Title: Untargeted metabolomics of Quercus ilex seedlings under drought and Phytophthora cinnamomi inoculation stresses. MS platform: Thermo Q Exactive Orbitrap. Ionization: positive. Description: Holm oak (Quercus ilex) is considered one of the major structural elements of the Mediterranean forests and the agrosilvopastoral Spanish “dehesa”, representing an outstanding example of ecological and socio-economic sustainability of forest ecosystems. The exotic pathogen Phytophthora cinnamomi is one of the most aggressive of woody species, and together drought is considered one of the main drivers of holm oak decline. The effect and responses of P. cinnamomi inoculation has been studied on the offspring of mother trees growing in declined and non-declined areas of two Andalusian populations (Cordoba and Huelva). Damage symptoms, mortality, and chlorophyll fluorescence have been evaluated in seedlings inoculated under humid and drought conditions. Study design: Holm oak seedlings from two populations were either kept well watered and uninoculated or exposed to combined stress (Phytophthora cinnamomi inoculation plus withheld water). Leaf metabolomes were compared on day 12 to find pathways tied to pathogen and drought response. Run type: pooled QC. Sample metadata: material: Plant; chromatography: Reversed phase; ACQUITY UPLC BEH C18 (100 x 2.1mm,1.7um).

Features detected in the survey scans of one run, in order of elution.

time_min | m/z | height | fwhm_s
0.47 | 414.045 | 1.9e6 | 1
0.47 | 250.164 | 1.9e6 | 1
0.47 | 290.064 | 1.7e6 | 2
0.47 | 253.091 | 1.4e6 | 1
0.47 | 222.097 | 1.3e7 | 4
0.47 | 164.091 | 1.3e7 | 2
0.47 | 192.086 | 1.2e7 | 2
0.47 | 124.039 | 1.1e7 | 2
0.47 | 252.107 | 1.0e7 | 2
0.47 | 87.044 | 1.0e7 | 5
0.47 | 277.089 | 9.6e6 | 1
0.47 | 286.113 | 8.3e6 | 2
0.47 | 183.086 | 7.4e6 | 2
0.47 | 153.075 | 7.2e6 | 2
0.47 | 289.091 | 6.8e6 | 1
0.47 | 113.023 | 6.3e6 | 5
0.47 | 305.134 | 6.2e6 | 1
0.47 | 344.154 | 6.0e6 | 2
0.47 | 234.097 | 5.3e6 | 2
0.47 | 342.139 | 5.2e6 | 2
0.47 | 202.071 | 5.1e6 | 2
0.47 | 149.044 | 5.1e6 | 4
0.47 | 73.028 | 4.9e6 | 3
0.47 | 264.107 | 4.9e6 | 2
0.47 | 490.175 | 4.8e6 | 1
0.47 | 81.033 | 4.4e6 | 3
0.47 | 335.094 | 3.7e6 | 2
0.47 | 271.081 | 3.6e6 | 1
0.47 | 223.081 | 3.3e6 | 2
0.47 | 250.092 | 3.1e6 | 3
0.47 | 213.096 | 3.0e6 | 4
0.47 | 257.113 | 2.9e6 | 1
0.47 | 178.071 | 2.8e6 | 4
0.47 | 292.102 | 2.7e6 | 3
0.47 | 141.054 | 2.6e6 | 5
0.47 | 221.113 | 2.6e6 | 1
0.47 | 125.059 | 2.4e6 | 4
0.47 | 277.102 | 2.4e6 | 3
0.47 | 432.170 | 2.3e6 | 2
0.47 | 194.102 | 2.2e6 | 3
0.47 | 185.044 | 2.2e6 | 2
0.47 | 259.092 | 2.0e6 | 2
0.47 | 265.102 | 2.0e6 | 2
0.47 | 167.034 | 1.9e6 | 2
0.47 | 273.064 | 1.9e6 | 2
0.47 | 235.092 | 1.9e6 | 2
0.47 | 296.097 | 1.4e6 | 2
0.47 | 208.081 | 1.4e6 | 4
0.48 | 126.066 | 1.2e7 | 1
0.48 | 191.102 | 9.2e6 | 2
0.48 | 113.071 | 9.0e6 | 2
0.48 | 255.097 | 8.3e6 | 1
0.48 | 264.071 | 8.1e6 | 2
0.48 | 272.087 | 6.1e6 | 2
0.48 | 93.054 | 5.9e6 | 1
0.48 | 132.076 | 4.7e6 | 1
0.48 | 123.055 | 4.6e6 | 1
0.48 | 377.105 | 4.6e6 | 1
0.48 | 159.028 | 4.3e6 | 2
0.48 | 322.142 | 4.1e6 | 1
0.48 | 296.133 | 4.1e6 | 2
0.48 | 141.018 | 3.9e6 | 3
0.48 | 174.039 | 3.6e6 | 2
0.48 | 128.070 | 3.3e6 | 5
0.48 | 205.082 | 2.8e6 | 4
0.48 | 355.123 | 2.7e6 | 2
0.48 | 123.065 | 2.6e6 | 2
0.48 | 287.123 | 2.5e6 | 2
0.48 | 238.092 | 2.4e6 | 6
0.48 | 280.102 | 2.3e6 | 2
0.48 | 236.112 | 2.1e6 | 2
0.48 | 319.100 | 1.6e6 | 4
0.48 | 216.086 | 1.6e6 | 4
0.48 | 368.155 | 1.5e6 | 4
0.48 | 75.044 | 1.4e6 | 4
0.48 | 276.119 | 1.4e6 | 2
0.49 | 144.102 | 1.3e7 | 2
0.49 | 112.047 | 8.5e6 | 4
0.49 | 131.118 | 7.4e6 | 2
0.49 | 357.138 | 7.0e6 | 2
0.49 | 291.129 | 6.5e6 | 2
0.49 | 385.133 | 5.9e6 | 1
0.49 | 253.102 | 5.3e6 | 3
0.49 | 287.079 | 4.4e6 | 2
0.49 | 93.033 | 3.1e6 | 3
0.49 | 186.076 | 3.0e6 | 3
0.49 | 338.107 | 2.4e6 | 2
0.49 | 144.065 | 2.4e6 | 4
0.49 | 90.091 | 2.1e6 | 2
0.49 | 458.186 | 1.9e6 | 2
0.49 | 257.069 | 1.9e6 | 3
0.49 | 321.058 | 1.3e6 | 3
0.49 | 256.081 | 1.3e7 | 2
0.49 | 278.123 | 1.2e7 | 2
0.49 | 131.070 | 1.2e7 | 3
0.49 | 146.044 | 1.1e7 | 2
0.49 | 115.039 | 9.4e6 | 4
0.49 | 149.081 | 9.1e6 | 3
0.49 | 308.133 | 9.0e6 | 2
0.49 | 306.093 | 8.6e6 | 2
0.49 | 113.059 | 7.5e6 | 4
0.49 | 150.077 | 5.7e6 | 2
0.49 | 259.128 | 5.5e6 | 2
0.49 | 167.091 | 5.3e6 | 3
0.49 | 103.039 | 5.0e6 | 5
0.49 | 194.117 | 5.0e6 | 2
0.49 | 300.155 | 4.8e6 | 2
0.49 | 218.102 | 4.6e6 | 2
0.49 | 244.092 | 4.4e6 | 3
0.49 | 199.063 | 4.3e6 | 3
0.49 | 205.118 | 4.1e6 | 2
0.49 | 137.059 | 4.1e6 | 2
0.49 | 194.138 | 3.4e6 | 2
0.49 | 867.211 | 3.4e6 | 2
0.49 | 314.091 | 3.2e6 | 2
0.49 | 125.023 | 3.0e6 | 7
0.49 | 114.091 | 2.9e6 | 2
0.49 | 176.128 | 2.8e6 | 2
0.49 | 162.112 | 2.6e6 | 3
0.49 | 178.107 | 2.5e6 | 2
0.49 | 112.087 | 2.5e6 | 1
0.49 | 161.092 | 2.4e6 | 2
0.49 | 190.107 | 2.4e6 | 3
0.49 | 248.112 | 2.3e6 | 3
0.49 | 217.129 | 2.1e6 | 2
0.49 | 189.050 | 2.1e6 | 3
0.49 | 232.118 | 2.1e6 | 2
0.49 | 398.165 | 2.0e6 | 1
0.49 | 414.196 | 1.9e6 | 1
0.49 | 326.144 | 1.8e6 | 3
0.49 | 177.039 | 1.8e6 | 2
0.49 | 465.065 | 1.8e6 | 2
0.49 | 260.112 | 1.8e6 | 2
0.49 | 187.107 | 1.8e6 | 2
0.49 | 312.129 | 1.7e6 | 3
0.49 | 359.100 | 1.7e6 | 2
0.49 | 129.102 | 1.5e6 | 2
0.49 | 262.092 | 1.4e6 | 2
0.49 | 154.050 | 1.4e6 | 4
0.50 | 206.102 | 1.3e7 | 4
0.50 | 152.070 | 1.2e7 | 2
0.50 | 148.096 | 1.1e7 | 3
0.50 | 183.068 | 8.0e6 | 3
0.50 | 179.055 | 5.1e6 | 4
0.50 | 143.070 | 4.2e6 | 4
0.50 | 305.084 | 4.0e6 | 6
0.50 | 202.107 | 3.6e6 | 2
0.50 | 220.118 | 3.5e6 | 3
0.50 | 174.112 | 3.5e6 | 2
0.50 | 197.048 | 3.5e6 | 3
0.50 | 156.065 | 3.4e6 | 4
0.50 | 198.076 | 3.4e6 | 3
0.50 | 268.103 | 3.3e6 | 4
0.50 | 265.091 | 3.2e6 | 3
0.50 | 153.054 | 3.1e6 | 3
0.50 | 161.044 | 2.5e6 | 5
0.50 | 71.049 | 2.4e6 | 4
0.50 | 134.059 | 2.3e6 | 4
0.50 | 162.123 | 2.2e6 | 1
0.50 | 192.050 | 2.1e6 | 4
0.50 | 396.149 | 2.0e6 | 2
0.50 | 299.133 | 1.9e6 | 2
0.50 | 233.113 | 1.9e6 | 3
0.50 | 129.060 | 1.9e6 | 4
0.50 | 316.160 | 1.8e6 | 8
0.50 | 124.075 | 1.7e6 | 2
0.50 | 108.081 | 1.7e6 | 2
0.50 | 227.058 | 1.7e6 | 3
0.50 | 315.071 | 1.7e6 | 3
0.50 | 177.075 | 1.7e6 | 23
0.50 | 935.076 | 1.7e6 | 2
0.50 | 263.088 | 1.6e6 | 3
0.50 | 328.124 | 1.5e6 | 2
0.50 | 155.081 | 1.5e6 | 1
0.50 | 196.096 | 1.5e6 | 2
0.50 | 249.071 | 1.4e6 | 3
0.50 | 270.108 | 1.4e6 | 2
0.50 | 303.013 | 1.4e6 | 2
0.50 | 161.080 | 1.3e6 | 5
0.50 | 172.096 | 1.3e6 | 3
0.50 | 133.049 | 5.6e6 | 8
0.50 | 162.076 | 5.6e6 | 6
0.50 | 497.092 | 2.7e6 | 2
0.50 | 219.097 | 2.6e6 | 4
0.50 | 242.102 | 2.4e6 | 4
0.50 | 158.154 | 2.4e6 | 2
0.50 | 189.123 | 2.3e6 | 4
0.50 | 109.065 | 1.7e6 | 4
0.50 | 181.053 | 1.6e6 | 4
0.50 | 178.122 | 1.5e6 | 1
0.50 | 224.091 | 1.4e6 | 3
0.50 | 179.091 | 1.3e6 | 4
0.51 | 291.084 | 8.0e6 | 3
0.51 | 173.055 | 7.1e6 | 3
0.51 | 241.074 | 3.7e6 | 4
0.51 | 649.217 | 1.7e6 | 2
0.51 | 280.139 | 1.3e7 | 3
0.51 | 188.091 | 8.0e6 | 4
0.51 | 289.069 | 3.1e6 | 3
0.51 | 143.034 | 3.0e6 | 9
0.51 | 262.128 | 2.4e6 | 3
0.51 | 300.144 | 2.1e6 | 3
0.51 | 160.060 | 2.0e6 | 4
0.51 | 119.034 | 1.5e6 | 4
0.52 | 89.059 | 6.8e6 | 8
0.52 | 113.034 | 4.3e6 | 3
0.52 | 131.010 | 3.2e6 | 4
0.52 | 226.128 | 2.5e6 | 5
0.52 | 172.060 | 2.0e6 | 4
0.52 | 245.076 | 1.9e6 | 3
0.52 | 72.081 | 6.2e6 | 3
0.52 | 238.128 | 5.6e6 | 4
0.52 | 310.149 | 5.4e6 | 3
0.52 | 595.144 | 4.5e6 | 3
0.52 | 300.128 | 3.8e6 | 8
0.52 | 302.064 | 3.3e6 | 3
0.52 | 298.149 | 3.3e6 | 3
0.52 | 307.080 | 2.2e6 | 4
0.52 | 426.045 | 2.0e6 | 3
0.52 | 296.064 | 1.9e6 | 3
0.52 | 206.066 | 1.9e6 | 5
0.52 | 107.070 | 1.9e6 | 10
0.52 | 328.160 | 1.7e6 | 5
0.53 | 228.107 | 4.1e6 | 3
0.53 | 310.061 | 2.5e6 | 3
0.53 | 153.058 | 1.5e6 | 4
0.53 | 152.056 | 1.5e6 | 4
0.53 | 340.123 | 5.1e6 | 6
0.53 | 284.098 | 2.7e6 | 3
0.53 | 79.021 | 1.9e6 | 7
0.53 | 123.047 | 1.5e6 | 3
0.53 | 224.076 | 1.4e6 | 5
0.54 | 138.091 | 1.3e7 | 3
0.54 | 344.133 | 4.4e6 | 3
0.54 | 316.061 | 4.0e6 | 3
0.54 | 158.081 | 3.5e6 | 12
0.54 | 345.079 | 2.9e6 | 6
0.54 | 211.063 | 2.8e6 | 3
0.54 | 189.073 | 2.3e6 | 5
0.54 | 275.074 | 2.1e6 | 3
0.54 | 485.058 | 1.5e6 | 3
0.54 | 280.995 | 1.4e6 | 4
0.54 | 256.139 | 1.4e6 | 4
0.55 | 159.063 | 6.4e6 | 7
0.55 | 292.995 | 4.4e6 | 3
0.55 | 291.987 | 3.6e6 | 3
0.56 | 322.112 | 2.1e6 | 4
0.57 | 116.986 | 1.4e6 | 3
0.57 | 157.010 | 8.5e6 | 4
0.58 | 234.953 | 2.6e6 | 4
0.58 | 206.995 | 2.3e6 | 4
0.59 | 233.945 | 2.1e6 | 4
0.59 | 205.987 | 1.5e6 | 4
0.59 | 124.039 | 8.9e6 | 8
0.61 | 116.986 | 1.9e6 | 2
0.64 | 123.055 | 3.2e6 | 9
0.64 | 102.128 | 3.0e6 | 4
0.64 | 176.984 | 2.1e6 | 5
0.64 | 500.103 | 1.6e6 | 8
0.65 | 229.154 | 7.1e6 | 4
0.65 | 116.986 | 2.3e6 | 4
0.66 | 143.068 | 4.1e6 | 9
0.66 | 85.065 | 3.9e6 | 13
0.66 | 121.086 | 1.3e6 | 12
0.67 | 222.060 | 1.9e6 | 5
0.67 | 119.019 | 1.4e6 | 175
0.68 | 103.075 | 2.2e6 | 12
0.69 | 241.154 | 2.3e6 | 14
0.69 | 150.077 | 2.0e6 | 4
0.69 | 115.039 | 2.0e6 | 4
0.70 | 215.016 | 6.9e6 | 7
0.70 | 210.061 | 6.5e6 | 6
0.70 | 175.023 | 1.9e6 | 6
0.70 | 193.034 | 1.5e6 | 6
0.70 | 129.018 | 3.5e6 | 13
0.70 | 291.951 | 2.6e6 | 7
0.70 | 147.029 | 1.9e6 | 7
0.71 | 152.070 | 3.2e6 | 5
0.71 | 139.002 | 2.0e6 | 7
0.71 | 270.118 | 2.3e6 | 5
0.71 | 275.073 | 1.9e6 | 6
0.72 | 116.986 | 2.2e6 | 3
0.74 | 332.134 | 7.5e6 | 4
0.74 | 229.974 | 1.9e6 | 13
0.74 | 259.092 | 2.4e6 | 5
0.76 | 152.032 | 2.7e6 | 12
0.79 | 115.039 | 2.5e6 | 3
0.79 | 116.986 | 2.2e6 | 4
0.80 | 217.068 | 8.5e6 | 7
0.80 | 195.087 | 2.1e6 | 34
0.80 | 240.144 | 2.3e6 | 7
0.80 | 182.985 | 1.8e6 | 165
0.81 | 101.023 | 3.3e6 | 8
0.83 | 165.054 | 1.1e7 | 8
0.83 | 136.076 | 9.7e6 | 10
0.83 | 123.044 | 4.0e6 | 16
0.83 | 191.000 | 2.8e6 | 7
0.83 | 147.044 | 2.1e6 | 13
0.83 | 119.049 | 1.8e6 | 9
0.84 | 115.039 | 2.5e6 | 5
0.85 | 309.026 | 1.3e6 | 15
0.86 | 231.084 | 5.6e6 | 11
0.86 | 226.128 | 4.6e6 | 14
0.86 | 116.986 | 2.1e6 | 5
0.87 | 138.091 | 1.2e7 | 3
0.89 | 74.060 | 1.4e6 | 10
0.91 | 169.047 | 2.5e6 | 11
0.92 | 171.028 | 1.5e6 | 2
0.94 | 286.092 | 3.0e6 | 13
0.95 | 319.100 | 1.3e6 | 12
0.96 | 268.104 | 3.2e6 | 7
0.98 | 161.011 | 5.7e6 | 6
0.99 | 129.018 | 1.8e6 | 8
1.00 | 191.000 | 2.4e6 | 8
1.01 | 171.029 | 2.0e6 | 8
1.02 | 202.071 | 1.7e6 | 14
1.03 | 86.096 | 6.8e6 | 12
1.06 | 284.099 | 4.1e6 | 6
1.06 | 302.087 | 2.3e6 | 7
1.06 | 152.056 | 1.6e6 | 7
1.07 | 137.060 | 4.3e6 | 20
1.07 | 237.073 | 3.5e6 | 6
1.07 | 197.081 | 1.8e6 | 19
1.07 | 179.070 | 6.0e6 | 19
1.07 | 212.091 | 1.5e6 | 6
1.10 | 134.996 | 1.5e6 | 34
1.11 | 201.073 | 1.5e6 | 11
1.12 | 184.060 | 2.6e6 | 13
1.14 | 294.154 | 3.2e6 | 11
1.14 | 113.964 | 5.0e6 | 134
1.14 | 221.092 | 1.7e6 | 9
1.15 | 367.063 | 1.9e6 | 6
1.15 | 170.081 | 1.7e6 | 14
1.15 | 345.081 | 1.3e7 | 6
1.16 | 188.091 | 6.9e6 | 14
1.16 | 153.018 | 2.4e6 | 6
1.19 | 122.974 | 2.7e6 | 159
1.20 | 935.077 | 1.6e6 | 6
1.21 | 220.081 | 1.4e6 | 13
1.21 | 134.996 | 1.7e6 | 3
1.22 | 178.963 | 1.4e6 | 170
1.25 | 134.996 | 1.7e6 | 2
1.27 | 131.070 | 2.1e6 | 23
1.31 | 150.969 | 1.3e7 | 171
1.31 | 134.996 | 1.7e6 | 4
1.32 | 136.953 | 3.2e6 | 121
1.34 | 383.144 | 2.7e6 | 7
1.35 | 227.091 | 3.0e6 | 9
1.36 | 867.212 | 2.4e6 | 8
1.36 | 216.919 | 1.6e6 | 127
1.38 | 173.078 | 1.8e6 | 16
1.39 | 230.935 | 1.4e6 | 124
1.40 | 118.942 | 3.0e6 | 123
1.40 | 134.996 | 1.7e6 | 6
1.49 | 158.081 | 1.3e6 | 14
1.51 | 286.092 | 2.7e6 | 13
1.52 | 166.050 | 2.8e6 | 8
1.57 | 345.081 | 4.8e6 | 6
1.60 | 134.996 | 1.8e6 | 6
1.67 | 156.065 | 2.3e6 | 10
1.78 | 399.126 | 2.3e6 | 6
1.78 | 179.070 | 1.4e6 | 9
1.79 | 394.170 | 1.7e6 | 7
1.81 | 137.060 | 2.1e6 | 14
1.83 | 305.065 | 3.4e6 | 11
1.83 | 139.039 | 3.1e6 | 11
1.86 | 595.144 | 1.1e7 | 21
1.87 | 134.996 | 1.7e6 | 16
1.89 | 172.977 | 8.4e6 | 134
1.89 | 159.969 | 7.9e6 | 156
1.89 | 159.013 | 4.2e6 | 157
1.93 | 121.007 | 1.4e6 | 160
1.96 | 111.023 | 2.3e6 | 140
1.99 | 144.997 | 1.4e6 | 124
1.99 | 149.961 | 8.2e6 | 129
2.01 | 134.996 | 1.8e6 | 3
2.02 | 149.002 | 2.7e6 | 172
2.02 | 139.075 | 1.8e6 | 15
2.05 | 134.996 | 1.7e6 | 2
2.08 | 90.948 | 1.6e6 | 128
2.10 | 229.927 | 2.1e6 | 130
2.11 | 134.996 | 1.8e6 | 4
2.12 | 181.987 | 5.2e6 | 165
2.12 | 167.971 | 2.5e6 | 123
2.12 | 177.956 | 2.2e6 | 124
2.12 | 167.067 | 3.4e6 | 12
2.12 | 191.971 | 1.9e6 | 141
2.12 | 172.992 | 1.5e6 | 122
2.13 | 145.086 | 6.5e6 | 12
2.13 | 127.075 | 2.3e6 | 13
2.14 | 197.081 | 3.7e6 | 8
2.14 | 102.970 | 2.5e6 | 170
2.14 | 209.081 | 2.2e6 | 10
2.15 | 429.136 | 1.7e6 | 8
2.15 | 227.091 | 1.5e6 | 15
2.15 | 424.181 | 1.7e6 | 9
2.17 | 142.086 | 1.2e7 | 13
2.19 | 187.008 | 1.5e6 | 141
2.22 | 120.981 | 1.4e6 | 133
2.35 | 327.071 | 2.0e6 | 6
